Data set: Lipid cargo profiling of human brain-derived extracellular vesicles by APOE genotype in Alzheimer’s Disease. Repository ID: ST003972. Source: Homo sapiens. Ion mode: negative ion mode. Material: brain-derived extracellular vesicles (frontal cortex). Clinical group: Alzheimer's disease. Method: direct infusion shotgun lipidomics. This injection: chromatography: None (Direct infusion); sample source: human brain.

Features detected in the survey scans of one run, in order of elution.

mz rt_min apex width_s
889.579 3.02 6.0e4 4
729.565 3.03 7.1e4 7
893.540 3.03 6.7e4 6
678.401 3.03 6.6e4 7
622.337 3.03 6.5e4 18
698.975 3.03 6.4e4 7
682.396 3.03 5.9e4 6
810.495 3.03 5.8e4 4
583.289 3.04 7.2e4 17
717.529 3.04 7.1e4 28
873.681 3.04 6.9e4 17
654.365 3.04 6.6e4 3
810.948 3.04 6.5e4 26
669.298 3.04 6.3e4 15
845.569 3.04 6.2e4 4
936.844 3.04 5.4e4 5
852.541 3.04 4.9e4 5
681.580 3.04 7.0e4 18
899.513 3.04 6.9e4 16
908.927 3.04 6.7e4 8
651.390 3.04 6.6e4 21
875.614 3.04 6.6e4 10
799.535 3.04 6.5e4 6
843.521 3.04 5.6e4 3
686.606 3.04 5.4e4 5
860.535 3.05 7.3e4 14
746.512 3.05 7.2e4 12
599.530 3.05 5.6e4 10
624.955 3.05 4.9e4 5
965.563 3.06 7.1e4 31
845.614 3.06 6.3e4 19
761.555 3.06 5.8e4 8
842.629 3.06 5.5e4 6
664.385 3.07 7.1e4 4
770.507 3.07 6.7e4 10
805.523 3.07 6.3e4 9
853.849 3.07 4.9e4 9
791.542 3.08 7.0e4 4
585.436 3.08 7.0e4 24
827.494 3.08 6.7e4 9
571.499 3.08 5.9e4 6
779.581 3.09 7.0e4 10
883.520 3.09 5.0e4 4
798.558 3.11 7.3e4 4
763.571 3.11 5.9e4 6
754.578 3.11 5.4e4 5
763.527 3.11 5.3e4 4
657.581 3.11 5.2e4 4
744.490 3.11 5.1e4 4
587.309 3.12 6.1e4 5
821.859 3.13 6.1e4 15
778.519 3.13 5.9e4 5
810.495 3.14 7.5e4 9
636.390 3.14 5.7e4 4
815.530 3.14 5.0e4 3
869.557 3.15 5.9e4 5
821.633 3.15 5.2e4 5
809.940 3.17 4.8e4 7
843.522 3.17 6.2e4 8
580.364 3.17 6.0e4 5
597.430 3.17 5.5e4 7
651.390 3.17 5.3e4 6
706.396 3.17 4.2e4 3
912.490 3.18 6.5e4 7
838.526 3.18 5.6e4 6
974.791 3.18 5.4e4 4
872.568 3.18 5.2e4 3
830.521 3.20 7.1e4 8
765.529 3.20 5.7e4 9
596.323 3.21 5.5e4 4
918.545 3.22 7.5e4 34
874.511 3.22 6.6e4 6
908.928 3.22 5.9e4 3
704.380 3.22 5.9e4 5
854.557 3.22 5.8e4 5
930.502 3.22 5.7e4 5
594.381 3.22 5.4e4 8
564.537 3.22 4.5e4 3
828.505 3.23 6.9e4 7
883.520 3.23 6.6e4 7
947.517 3.23 5.3e4 5
664.385 3.23 4.9e4 4
807.555 3.24 6.5e4 3
670.567 3.24 4.7e4 3
659.540 3.24 4.4e4 3
950.535 3.24 6.2e4 5
975.925 3.24 5.4e4 5
676.950 3.26 7.4e4 7
958.924 3.27 6.8e4 15
861.664 3.28 7.4e4 3
575.483 3.28 6.8e4 5
697.612 3.28 6.4e4 9
634.374 3.28 6.2e4 7
850.641 3.28 6.0e4 7
872.568 3.28 5.3e4 3
564.296 3.28 5.2e4 4
599.530 3.29 6.0e4 5
715.510 3.29 5.6e4 9
761.555 3.29 5.5e4 4
764.561 3.30 6.7e4 4
701.998 3.30 6.3e4 12
681.526 3.30 5.7e4 12
873.681 3.31 6.1e4 6
780.571 3.31 5.7e4 4
827.523 3.31 4.7e4 3
692.416 3.31 6.2e4 7
739.536 3.31 5.4e4 5
763.571 3.34 7.0e4 17
754.578 3.34 6.4e4 6
893.540 3.35 6.7e4 8
651.390 3.35 6.5e4 3
584.301 3.35 6.5e4 3
947.517 3.35 6.1e4 5
659.521 3.35 6.0e4 7
560.301 3.35 5.7e4 13
854.557 3.36 7.5e4 4
599.322 3.36 7.2e4 21
798.565 3.36 7.2e4 5
626.530 3.36 7.0e4 24
578.276 3.36 6.9e4 20
943.806 3.36 6.9e4 28
669.298 3.36 6.9e4 4
912.490 3.36 6.4e4 5
805.523 3.36 5.9e4 7
874.512 3.38 6.4e4 5
858.626 3.38 7.5e4 13
860.535 3.38 7.2e4 9
912.527 3.38 6.8e4 9
752.562 3.38 6.1e4 14
622.337 3.38 5.8e4 3
682.359 3.38 5.7e4 4
678.437 3.39 4.8e4 5
903.610 3.40 7.5e4 16
700.990 3.40 7.4e4 17
616.528 3.40 7.3e4 19
578.347 3.40 6.7e4 13
664.385 3.40 6.2e4 8
634.374 3.40 6.0e4 4
590.348 3.40 5.1e4 6
564.296 3.41 7.2e4 9
869.557 3.41 6.7e4 6
830.595 3.41 5.8e4 6
675.943 3.43 7.4e4 5
925.928 3.43 7.4e4 7
835.592 3.45 7.2e4 5
858.931 3.45 7.1e4 4
764.559 3.45 6.5e4 7
710.473 3.45 6.3e4 8
624.353 3.45 6.3e4 3
644.961 3.45 6.2e4 4
850.638 3.45 6.2e4 4
692.416 3.45 6.1e4 4
659.540 3.45 5.8e4 3
770.366 3.45 6.8e4 6
787.857 3.46 7.1e4 9
651.390 3.46 6.3e4 9
889.578 3.47 6.1e4 6
704.380 3.47 5.9e4 5
599.530 3.47 5.8e4 6
842.629 3.47 5.7e4 8
805.524 3.49 5.5e4 5
669.460 3.50 5.7e4 8
974.792 3.50 4.9e4 4
872.570 3.51 6.8e4 5
652.384 3.51 6.6e4 8
785.519 3.51 5.6e4 8
559.288 3.52 7.5e4 37
727.476 3.52 6.9e4 4
778.519 3.52 5.3e4 4
912.569 3.53 7.5e4 8
899.533 3.53 7.2e4 16
659.522 3.53 6.8e4 16
710.975 3.53 6.8e4 6
632.358 3.53 6.6e4 5
861.664 3.53 6.3e4 3
828.506 3.53 6.0e4 4
810.494 3.54 6.5e4 3
764.561 3.54 5.5e4 5
745.524 3.54 5.4e4 6
594.964 3.55 7.1e4 4
850.639 3.55 6.5e4 5
660.555 3.55 6.2e4 6
690.947 3.56 6.3e4 4
931.640 3.56 6.2e4 6
872.532 3.56 6.1e4 4
676.950 3.58 5.7e4 3
835.628 3.59 7.4e4 6
568.441 3.59 7.3e4 9
631.509 3.59 6.2e4 6
958.924 3.60 7.5e4 4
842.485 3.60 7.1e4 5
794.952 3.60 6.8e4 13
870.625 3.60 6.6e4 9
765.529 3.60 6.5e4 8
732.484 3.60 5.8e4 5
821.634 3.61 7.4e4 4
668.577 3.62 7.3e4 7
726.948 3.62 7.1e4 18
607.363 3.65 7.5e4 10
764.560 3.65 6.5e4 5
594.964 3.65 6.4e4 4
624.354 3.65 5.7e4 6
830.595 3.66 6.9e4 10
843.522 3.70 6.9e4 4
859.521 3.70 6.7e4 4
638.369 3.70 6.5e4 5
645.553 3.70 6.5e4 2
974.792 3.70 6.1e4 6
745.560 3.70 5.3e4 4
870.551 3.71 7.4e4 7
785.520 3.71 6.7e4 4
660.556 3.71 6.6e4 3
825.582 3.71 6.6e4 5
729.386 3.71 6.3e4 3
662.369 3.71 6.2e4 12
636.390 3.71 5.6e4 4
727.476 3.72 7.3e4 8
930.502 3.72 6.8e4 3
651.390 3.72 6.7e4 16
872.567 3.72 6.4e4 4
773.556 3.73 7.5e4 15
868.537 3.73 7.2e4 12
602.328 3.73 6.8e4 8
779.545 3.73 6.7e4 7
716.416 3.73 5.3e4 4
634.374 3.74 7.3e4 14
860.540 3.74 6.8e4 5
732.412 3.74 6.5e4 16
697.612 3.75 6.7e4 8
616.528 3.76 7.3e4 9
804.957 3.78 7.2e4 6
638.369 3.79 7.4e4 4
746.511 3.79 6.9e4 18
752.562 3.79 7.5e4 11
854.557 3.79 7.2e4 9
843.522 3.79 7.2e4 12
670.593 3.79 6.9e4 9
886.511 3.79 6.7e4 2
676.950 3.79 6.1e4 5
908.928 3.79 5.7e4 4
808.530 3.79 5.1e4 5
805.524 3.80 6.5e4 4
704.380 3.81 6.9e4 7
858.626 3.83 7.5e4 13
727.531 3.85 7.2e4 6
631.510 3.85 6.8e4 4
785.519 3.85 6.2e4 6
632.359 3.85 5.7e4 4
736.991 3.86 6.8e4 5
729.565 3.86 6.4e4 7
912.569 3.86 5.8e4 4
783.540 3.87 7.5e4 21
669.460 3.87 7.3e4 19
701.997 3.87 7.2e4 3
560.301 3.87 7.0e4 10
692.416 3.87 6.9e4 10
660.555 3.87 6.8e4 7
982.848 3.87 6.8e4 6
920.945 3.87 6.7e4 5
583.288 3.87 6.5e4 12
606.343 3.87 6.4e4 6
686.860 3.87 5.6e4 4
849.514 3.87 5.3e4 4
889.581 3.88 5.5e4 3
727.476 3.89 7.4e4 6
974.791 3.89 7.2e4 5
648.390 3.89 6.7e4 4
762.508 3.89 5.5e4 4
652.384 3.91 7.4e4 4
626.953 3.92 7.2e4 7
893.541 3.92 6.6e4 5
627.478 3.92 6.3e4 10
787.857 3.92 5.4e4 3
729.529 3.93 5.2e4 4
888.529 3.93 5.3e4 4
604.517 3.95 7.5e4 5
799.535 3.95 6.5e4 3
602.328 3.96 6.4e4 4
668.577 3.98 7.5e4 4
